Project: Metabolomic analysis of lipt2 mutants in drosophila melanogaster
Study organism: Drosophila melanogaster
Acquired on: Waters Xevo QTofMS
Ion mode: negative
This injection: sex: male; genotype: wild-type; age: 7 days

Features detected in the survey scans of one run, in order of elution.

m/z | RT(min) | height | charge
96.963 | 13.92 | 4.1e0 | -
211.138 | 13.93 | 7.1e0 | -
91.004 | 13.94 | 1.1e1 | -
338.287 | 13.95 | 6.1e0 | -
212.983 | 13.95 | 3.0e0 | -
143.109 | 13.96 | 8.7e0 | -
711.574 | 13.96 | 6.1e0 | -
157.126 | 13.96 | 6.1e0 | -
143.020 | 13.97 | 8.1e0 | -
331.213 | 13.97 | 3.0e0 | -
714.519 | 13.97 | 2.0e0 | -
116.971 | 14.00 | 1.0e1 | -
281.224 | 14.01 | 4.1e0 | -
192.103 | 14.04 | 3.0e0 | -
103.036 | 14.06 | 4.1e0 | -
187.132 | 14.07 | 5.1e0 | -
184.095 | 14.07 | 3.0e0 | -
236.082 | 14.08 | 3.0e0 | -
215.162 | 14.09 | 1.2e1 | -
383.165 | 14.09 | 3.0e0 | -
87.043 | 14.10 | 6.1e0 | -
128.005 | 14.11 | 1.0e1 | -
143.017 | 14.11 | 9.7e0 | -
218.141 | 14.11 | 4.1e0 | -
330.231 | 14.13 | 1.2e1 | -
96.964 | 14.14 | 8.1e0 | -
169.057 | 14.14 | 7.0e0 | -
135.038 | 14.14 | 4.1e0 | -
143.985 | 14.14 | 3.0e0 | -
155.068 | 14.15 | 9.1e0 | -
212.977 | 14.15 | 5.1e0 | -
128.150 | 14.15 | 2.0e0 | -
60.018 | 14.16 | 1.1e1 | -
125.042 | 14.16 | 9.5e0 | -
311.226 | 14.19 | 1.4e1 | -
91.005 | 14.19 | 9.1e0 | -
639.126 | 14.20 | 1.0e1 | -
128.001 | 14.22 | 1.3e1 | -
103.042 | 14.23 | 4.1e0 | -
157.086 | 14.26 | 6.1e0 | -
61.018 | 14.27 | 4.1e0 | -
70.944 | 14.28 | 7.1e0 | -
105.016 | 14.30 | 9.1e0 | -
375.273 | 14.30 | 8.6e0 | -
228.155 | 14.30 | 6.1e0 | -
72.941 | 14.31 | 5.1e0 | -
283.192 | 14.33 | 6.1e0 | -
99.008 | 14.34 | 6.1e0 | -
474.228 | 14.34 | 5.1e0 | -
121.025 | 14.35 | 6.1e0 | -
96.961 | 14.35 | 5.1e0 | -
113.988 | 14.35 | 5.1e0 | -
143.023 | 14.37 | 1.5e1 | -
155.074 | 14.38 | 7.1e0 | -
141.241 | 14.41 | 4.1e0 | -
116.932 | 14.42 | 1.0e1 | -
467.297 | 14.42 | 8.1e0 | -
142.976 | 14.43 | 1.4e1 | -
91.000 | 14.43 | 1.1e1 | -
61.990 | 14.43 | 9.1e0 | -
293.210 | 14.43 | 8.1e0 | -
136.886 | 14.43 | 6.1e0 | -
179.061 | 14.43 | 5.1e0 | -
125.042 | 14.47 | 1.0e1 | -
103.041 | 14.47 | 6.1e0 | -
543.293 | 14.47 | 4.1e0 | -
355.198 | 14.48 | 1.3e1 | -
143.104 | 14.49 | 6.1e0 | -
115.920 | 14.50 | 1.2e1 | -
156.987 | 14.51 | 1.5e1 | -
121.030 | 14.51 | 7.1e0 | -
585.332 | 14.52 | 6.1e0 | -
328.206 | 14.55 | 1.3e1 | -
105.021 | 14.55 | 1.0e1 | -
231.872 | 14.58 | 1.2e1 | -
121.033 | 14.59 | 5.1e0 | -
87.009 | 14.61 | 4.1e0 | -
356.234 | 14.62 | 6.6e0 | -
449.307 | 14.63 | 9.7e0 | -
126.935 | 14.63 | 5.5e0 | -
392.288 | 14.64 | 1.3e1 | -
285.247 | 14.64 | 1.3e1 | -
545.283 | 14.64 | 7.9e0 | -
767.248 | 14.66 | 1.4e1 | -
105.019 | 14.66 | 6.1e0 | -
740.554 | 14.70 | 5.1e0 | -
102.373 | 14.70 | 3.8e0 | -
101.120 | 14.71 | 6.1e0 | -
923.503 | 14.75 | 1.1e1 | -
142.983 | 14.75 | 5.1e0 | -
315.257 | 14.77 | 1.5e1 | -
131.147 | 14.77 | 1.4e1 | -
591.284 | 14.77 | 1.1e1 | -
592.273 | 14.77 | 1.0e1 | -
232.868 | 14.77 | 1.0e1 | -
179.055 | 14.77 | 7.1e0 | -
105.021 | 14.82 | 8.1e0 | -
91.003 | 14.83 | 1.3e1 | -
99.007 | 14.84 | 9.1e0 | -
629.362 | 14.84 | 8.0e0 | -
241.218 | 14.86 | 1.2e1 | -
299.251 | 14.86 | 1.0e1 | -
198.865 | 14.87 | 1.2e1 | -
110.979 | 14.87 | 1.0e1 | -
61.989 | 14.87 | 9.3e0 | -
404.272 | 14.90 | 1.4e1 | -
393.285 | 14.92 | 1.1e1 | -
87.045 | 14.93 | 8.1e0 | -
113.987 | 14.93 | 7.2e0 | -
451.326 | 14.96 | 1.0e1 | -
155.067 | 14.96 | 5.1e0 | -
197.007 | 14.97 | 1.4e1 | -
227.200 | 14.97 | 1.2e1 | -
339.202 | 14.97 | 5.8e0 | -
463.337 | 14.98 | 8.1e0 | -
802.472 | 14.99 | 1.1e1 | -
115.042 | 14.99 | 9.1e0 | -
199.867 | 14.99 | 5.1e0 | -
179.043 | 15.00 | 3.0e0 | -
142.022 | 15.03 | 1.4e1 | -
816.574 | 15.03 | 1.1e1 | -
162.912 | 15.03 | 1.1e1 | -
125.042 | 15.04 | 6.1e0 | -
925.525 | 15.05 | 1.1e1 | -
101.027 | 15.06 | 5.1e0 | -
875.517 | 15.07 | 9.9e0 | -
523.329 | 15.08 | 1.3e1 | -
425.366 | 15.08 | 8.1e0 | -
491.380 | 15.10 | 9.1e0 | -
115.074 | 15.10 | 5.1e0 | -
115.039 | 15.11 | 6.1e0 | -
182.991 | 15.14 | 1.2e1 | -
121.030 | 15.14 | 6.6e0 | -
285.271 | 15.17 | 1.2e1 | -
253.222 | 15.17 | 9.1e0 | -
180.970 | 15.18 | 1.3e1 | -
720.476 | 15.18 | 1.3e1 | -
135.050 | 15.18 | 4.5e0 | -
157.130 | 15.22 | 5.7e0 | -
269.249 | 15.24 | 8.0e0 | -
144.923 | 15.24 | 4.1e0 | -
60.014 | 15.25 | 6.1e0 | -
734.495 | 15.26 | 1.4e1 | -
128.000 | 15.26 | 1.2e1 | -
135.042 | 15.26 | 4.1e0 | -
113.985 | 15.27 | 9.4e0 | -
445.357 | 15.27 | 7.1e0 | -
253.205 | 15.27 | 5.1e0 | -
108.997 | 15.27 | 2.0e0 | -
685.453 | 15.28 | 8.1e0 | -
339.325 | 15.28 | 4.1e0 | -
772.531 | 15.29 | 1.4e1 | -
227.202 | 15.29 | 1.0e1 | -
129.975 | 15.29 | 7.1e0 | -
854.494 | 15.29 | 5.6e0 | -
568.440 | 15.29 | 4.1e0 | -
684.459 | 15.31 | 1.3e1 | -
126.935 | 15.31 | 8.1e0 | -
800.545 | 15.32 | 7.2e0 | -
701.504 | 15.32 | 6.6e0 | -
714.519 | 15.32 | 5.1e0 | -
75.005 | 15.32 | 4.1e0 | -
173.125 | 15.32 | 2.5e0 | -
157.121 | 15.33 | 5.1e0 | -
61.987 | 15.33 | 4.1e0 | -
197.000 | 15.34 | 1.3e1 | -
700.486 | 15.34 | 1.2e1 | -
114.994 | 15.34 | 6.1e0 | -
445.345 | 15.34 | 6.1e0 | -
84.986 | 15.34 | 4.3e0 | -
91.004 | 15.35 | 1.2e1 | -
451.345 | 15.35 | 9.1e0 | -
291.010 | 15.35 | 7.1e0 | -
394.380 | 15.36 | 9.1e0 | -
114.057 | 15.36 | 6.1e0 | -
166.998 | 15.36 | 4.1e0 | -
83.026 | 15.36 | 4.1e0 | -
87.044 | 15.36 | 4.1e0 | -
111.025 | 15.36 | 3.0e0 | -
843.496 | 15.40 | 1.2e1 | -
871.566 | 15.40 | 5.1e0 | -
359.001 | 15.40 | 2.0e0 | -
90.026 | 15.40 | 2.0e0 | -
82.947 | 15.41 | 5.1e0 | -
113.989 | 15.44 | 8.9e0 | -
480.370 | 15.44 | 5.1e0 | -
132.939 | 15.44 | 4.1e0 | -
185.155 | 15.44 | 2.0e0 | -
98.940 | 15.46 | 8.6e0 | -
329.277 | 15.48 | 6.9e0 | -
114.986 | 15.48 | 2.0e0 | -
282.256 | 15.50 | 6.4e0 | -
104.956 | 15.51 | 3.0e0 | -
341.108 | 15.54 | 6.7e0 | -
908.560 | 15.55 | 1.2e1 | -
168.988 | 15.55 | 8.1e0 | -
307.024 | 15.55 | 7.1e0 | -
200.121 | 15.55 | 2.0e0 | -
102.934 | 15.56 | 1.3e1 | -
121.027 | 15.56 | 5.5e0 | -
